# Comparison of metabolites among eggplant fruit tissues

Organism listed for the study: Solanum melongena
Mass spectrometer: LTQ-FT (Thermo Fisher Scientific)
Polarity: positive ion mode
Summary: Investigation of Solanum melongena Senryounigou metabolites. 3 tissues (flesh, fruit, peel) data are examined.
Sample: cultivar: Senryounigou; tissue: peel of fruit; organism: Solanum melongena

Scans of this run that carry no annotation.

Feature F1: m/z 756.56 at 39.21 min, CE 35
496.25/19, 498.30/18, 537.58/32, 573.65/23, 574.87/26, 575.56/20, 576.44/29, 597.30/75, 598.66/28, 629.41/71, 645.89/20, 724.13/19, 736.85/100, 737.72/30

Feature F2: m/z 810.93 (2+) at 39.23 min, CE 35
665.90/15, 666.64/18, 680.14/85, 681.13/18, 722.66/25, 736.40/100, 737.14/89, 788.20/30, 793.23/10, 1065.61/14, 1164.65/31, 1165.56/17, 1221.69/15, 1222.62/9

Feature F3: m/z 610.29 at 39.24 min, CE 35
195.12/17, 236.29/9, 365.27/16, 366.45/4, 368.35/13, 396.68/12, 397.32/93, 398.29/27, 436.25/12, 448.28/100, 449.28/26, 577.31/29, 578.35/9, 592.61/5

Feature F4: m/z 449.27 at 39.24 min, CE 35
169.12/7, 187.14/3, 245.49/3, 263.32/4, 319.51/2, 337.34/100, 338.41/6, 431.11/27, 432.07/2

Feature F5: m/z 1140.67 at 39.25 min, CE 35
914.72/2, 915.53/1, 1010.58/7, 1011.57/3, 1054.89/3, 1081.69/100, 1082.70/56, 1083.69/19, 1084.77/8, 1111.62/3, 1121.70/43, 1122.77/29, 1123.79/11, 1124.76/2

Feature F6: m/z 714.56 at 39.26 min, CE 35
516.39/3, 534.43/21, 551.77/2, 571.62/2, 572.95/2, 573.60/11, 574.52/4, 599.60/3, 600.62/11, 601.56/10, 602.70/4, 637.95/2, 696.42/100, 697.42/5

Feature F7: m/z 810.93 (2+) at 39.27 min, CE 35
666.03/17, 680.12/57, 681.15/10, 722.73/14, 736.70/100, 737.73/23, 788.18/15, 793.66/5, 1065.57/7, 1066.71/5, 1164.61/23, 1165.63/14, 1221.61/7, 1222.69/8

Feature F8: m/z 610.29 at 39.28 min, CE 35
195.11/17, 236.16/6, 365.32/12, 366.36/6, 368.27/10, 396.61/11, 397.27/93, 398.27/23, 436.16/15, 448.28/100, 449.30/22, 450.23/4, 577.36/24, 578.37/10

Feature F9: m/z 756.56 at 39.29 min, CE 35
443.99/25, 496.52/19, 539.30/33, 576.35/38, 593.06/23, 593.79/29, 597.64/77, 600.69/20, 621.44/21, 628.73/19, 645.65/100, 729.37/20, 736.61/20, 739.40/23

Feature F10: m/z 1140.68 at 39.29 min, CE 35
880.55/1, 1010.58/4, 1011.64/4, 1053.68/3, 1054.78/3, 1081.67/100, 1082.68/56, 1083.69/21, 1084.75/4, 1111.67/2, 1121.70/45, 1122.68/19, 1123.63/10, 1124.91/4

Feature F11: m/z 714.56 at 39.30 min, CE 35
516.54/3, 534.34/12, 552.22/2, 571.75/2, 573.47/13, 574.54/5, 599.58/2, 600.59/5, 601.54/6, 602.61/2, 696.34/100, 697.24/6

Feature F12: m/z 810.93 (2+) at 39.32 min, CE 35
666.53/8, 680.13/51, 681.06/10, 722.48/10, 723.11/9, 736.62/100, 737.50/13, 738.17/7, 788.22/17, 1065.51/9, 1164.55/18, 1165.59/12, 1221.61/7, 1222.66/7

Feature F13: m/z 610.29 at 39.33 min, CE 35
195.16/15, 236.30/9, 365.37/12, 366.39/3, 368.26/12, 395.40/4, 397.22/100, 398.28/25, 436.24/11, 448.28/86, 449.32/22, 450.37/4, 577.35/19, 578.35/10

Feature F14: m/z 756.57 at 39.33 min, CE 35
375.18/33, 378.23/59, 478.69/28, 527.89/22, 536.02/100, 558.61/36, 597.39/60, 598.69/33, 613.46/31, 643.36/58, 645.92/37, 698.88/22, 723.32/39, 736.96/25

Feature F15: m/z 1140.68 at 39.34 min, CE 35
914.68/1, 1010.60/5, 1011.75/3, 1053.61/3, 1054.52/3, 1081.09/4, 1081.70/100, 1082.67/49, 1083.64/20, 1084.77/6, 1111.55/2, 1121.72/31, 1122.76/21, 1123.78/10

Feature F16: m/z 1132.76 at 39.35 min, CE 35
665.25/4, 1043.49/4, 1083.35/2, 1101.42/100, 1102.49/3

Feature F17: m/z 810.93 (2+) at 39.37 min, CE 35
665.88/8, 666.75/8, 680.08/54, 681.08/13, 722.69/13, 727.78/8, 736.68/100, 737.63/20, 787.97/9, 788.66/10, 1065.60/8, 1164.64/15, 1165.57/11, 1221.62/9

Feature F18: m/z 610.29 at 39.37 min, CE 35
195.26/14, 236.24/6, 365.14/14, 366.24/5, 368.23/11, 397.23/97, 398.32/27, 436.31/10, 437.20/4, 448.28/100, 449.27/23, 450.23/4, 577.32/22, 578.36/8

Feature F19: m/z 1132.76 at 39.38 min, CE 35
665.43/4, 892.09/2, 1043.42/5, 1083.55/2, 1101.50/100, 1102.72/1

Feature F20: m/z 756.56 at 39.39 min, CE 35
478.38/47, 500.36/50, 575.94/74, 597.47/79, 598.73/43, 599.45/34, 644.23/33, 645.49/64, 707.33/50, 721.25/100, 729.24/39, 737.18/66, 737.96/48, 738.73/34

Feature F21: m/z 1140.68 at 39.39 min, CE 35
914.63/2, 1010.51/4, 1011.75/3, 1053.73/4, 1081.68/100, 1082.71/68, 1083.68/17, 1084.63/4, 1111.72/2, 1112.73/2, 1121.69/34, 1122.75/25, 1123.72/8, 1124.68/3

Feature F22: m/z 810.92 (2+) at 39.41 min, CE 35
666.10/33, 679.86/50, 680.61/60, 722.71/29, 736.48/100, 737.16/95, 788.00/12, 788.79/12, 1065.52/13, 1066.62/9, 1164.61/24, 1165.64/20, 1221.64/12, 1222.57/11

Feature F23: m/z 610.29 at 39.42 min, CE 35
195.21/15, 236.22/8, 365.26/14, 366.35/5, 368.21/13, 396.65/9, 397.30/97, 398.31/22, 436.24/14, 448.30/100, 449.30/27, 577.33/24, 578.37/10, 592.29/4

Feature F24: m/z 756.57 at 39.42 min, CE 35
277.30/33, 313.68/20, 496.06/27, 496.68/34, 576.22/24, 579.24/21, 597.60/100, 598.65/41, 599.88/42, 629.49/52, 641.20/20, 645.80/52, 721.53/30, 737.48/21

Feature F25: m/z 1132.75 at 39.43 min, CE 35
665.38/2, 1043.50/4, 1083.60/2, 1101.44/100, 1102.46/1

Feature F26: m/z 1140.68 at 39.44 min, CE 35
914.78/2, 1010.60/4, 1011.62/2, 1053.63/3, 1054.66/3, 1081.63/100, 1082.67/58, 1083.75/18, 1084.83/8, 1111.79/5, 1121.66/36, 1122.63/23, 1123.74/12, 1124.67/2

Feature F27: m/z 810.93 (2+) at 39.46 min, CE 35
666.14/23, 679.89/34, 680.61/32, 722.47/11, 723.18/7, 736.65/100, 737.58/21, 788.16/14, 793.69/7, 1065.51/9, 1164.55/19, 1165.61/12, 1221.65/8, 1222.70/7

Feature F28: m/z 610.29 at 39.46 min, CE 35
195.23/14, 236.30/8, 365.28/11, 366.34/4, 368.27/10, 397.22/96, 398.26/26, 434.26/4, 436.24/15, 448.30/100, 449.33/23, 577.38/23, 578.41/6, 591.26/3

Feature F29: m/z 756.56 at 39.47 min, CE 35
250.15/37, 275.28/36, 303.23/41, 575.00/43, 576.70/43, 597.50/100, 598.41/55, 615.66/43, 621.41/32, 643.58/59, 669.28/32, 670.06/32, 737.79/81, 738.61/55

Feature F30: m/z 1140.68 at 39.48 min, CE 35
879.57/2, 1010.59/5, 1011.74/2, 1053.60/3, 1054.69/4, 1055.86/2, 1081.67/100, 1082.67/57, 1083.68/20, 1084.78/5, 1111.73/5, 1121.75/38, 1122.72/28, 1123.81/9
